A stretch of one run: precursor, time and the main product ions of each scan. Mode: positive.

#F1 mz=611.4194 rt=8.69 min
115.1139 23, 116.1194 5, 165.0989 5, 173.1519 21, 174.1589 5, 289.2365 5, 302.2185 5, 347.2796 5
369.3305 5, 389.2485 10, 445.3109 6, 505.3360 5, 563.3813 8, 600.4388 5, 601.4364 8, 608.9457 17
609.4490 15, 611.4229 100

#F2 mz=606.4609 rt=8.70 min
81.0326 25, 101.0967 21, 115.1127 63, 117.0903 30, 173.1529 100, 175.1185 17, 214.1576 14, 231.1970 18
233.1837 16, 234.1775 14, 243.1785 37, 270.2174 14, 272.1950 30, 291.2211 18, 298.7458 20, 307.2419 16
543.3789 18, 600.9349 14

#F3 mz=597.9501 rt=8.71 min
101.0973 20, 115.0758 22, 115.1123 30, 117.0912 18, 173.1535 100, 175.1327 38, 231.1924 21, 233.1711 28
251.1817 23, 289.2293 13, 366.3016 15, 424.3495 12, 427.2960 16, 465.3454 13, 482.3822 13, 487.3244 13
540.3905 20, 543.3773 17

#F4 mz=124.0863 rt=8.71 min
95.0642 7, 124.0860 100

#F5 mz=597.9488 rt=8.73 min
99.0816 27, 115.1116 80, 117.0895 100, 173.1257 27, 173.1535 83, 174.1842 30, 231.1975 46, 233.1758 24
234.1744 25, 243.0799 30, 249.2067 34, 307.2034 26, 371.2410 29, 429.2951 26, 431.2407 25, 445.3195 26
539.4236 25, 540.4171 26

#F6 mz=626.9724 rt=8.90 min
81.0306 19, 115.1113 50, 117.0890 38, 119.0953 23, 131.1042 23, 173.1545 100, 175.1281 20, 176.1288 21
197.1120 30, 233.1720 27, 273.9351 18, 289.2344 20, 307.2411 21, 309.2289 22, 311.2037 20, 369.2645 21
543.4027 22, 570.7329 30

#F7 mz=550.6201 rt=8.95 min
90.9771 60, 249.1120 39, 264.2722 25, 267.1646 47, 298.3470 100, 299.3478 35, 314.2729 33, 323.8916 44
331.1646 58, 335.2578 25, 342.7783 40, 355.0722 51, 394.4236 25, 403.3567 28, 413.1707 30, 430.0208 35
483.2874 35, 548.3630 25

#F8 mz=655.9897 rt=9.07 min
115.1120 40, 117.0900 50, 173.1510 100, 173.1710 25, 174.1551 46, 175.1300 48, 191.1688 25, 197.0396 20
231.1336 20, 233.1723 53, 234.0370 18, 307.2206 21, 331.2446 26, 350.2681 23, 389.2560 41, 405.3153 29
483.3491 20, 485.3608 27

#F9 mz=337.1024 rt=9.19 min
124.9578 3, 135.0812 12, 169.0474 16, 188.9096 18, 259.1919 17, 271.9156 11, 321.3203 6, 337.0999 100

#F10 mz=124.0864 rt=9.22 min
123.0130 12, 123.0925 8, 123.8737 13, 124.0882 100, 124.1085 11

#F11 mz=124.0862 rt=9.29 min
123.0910 16, 123.1191 3, 124.0388 8, 124.0870 100, 124.1287 4

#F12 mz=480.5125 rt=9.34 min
139.1056 22, 170.9610 29, 171.0339 19, 190.8991 17, 196.1042 5, 215.1172 18, 253.1137 16, 281.2882 20
298.3152 17, 343.1732 16, 446.7658 21, 452.7461 11, 478.2835 12, 480.5146 100

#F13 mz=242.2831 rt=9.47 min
183.2056 16, 242.2843 100

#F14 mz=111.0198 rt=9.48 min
108.5187 100

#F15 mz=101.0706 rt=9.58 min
101.0716 100

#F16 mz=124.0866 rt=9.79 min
123.0935 18, 124.0862 100, 124.1221 9, 124.1621 4

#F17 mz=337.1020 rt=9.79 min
196.8636 17, 207.1342 15, 277.1422 21, 335.1526 18, 335.1927 10, 337.1044 100

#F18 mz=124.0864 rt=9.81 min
123.0911 22, 123.8959 7, 123.9624 6, 124.0871 100

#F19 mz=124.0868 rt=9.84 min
74.9056 7, 124.0872 100

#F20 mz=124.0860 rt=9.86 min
83.0510 12, 124.0861 100

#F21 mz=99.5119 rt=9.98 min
74.9398 58, 78.9998 58, 81.9870 39, 82.0573 27, 88.0024 48, 89.0017 67, 91.0244 48, 97.0102 100
98.0085 98

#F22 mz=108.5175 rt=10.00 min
88.0026 56, 89.9599 36, 90.9467 41, 91.0094 56, 98.0133 100, 100.0180 62, 101.0103 47, 106.0042 55

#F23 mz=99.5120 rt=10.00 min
74.9400 67, 76.9338 43, 79.0176 98, 84.9453 41, 88.0029 100, 88.0250 57, 89.0030 98, 97.0088 74
98.0067 80

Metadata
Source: Homo sapiens
Acquired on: maXis
Run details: time: Week 3; method: reverse phase C18, positive ESI, Maxis Impact II; material: skin swab, lower back; clinical group: healthy
Project: Lululemon clothes study
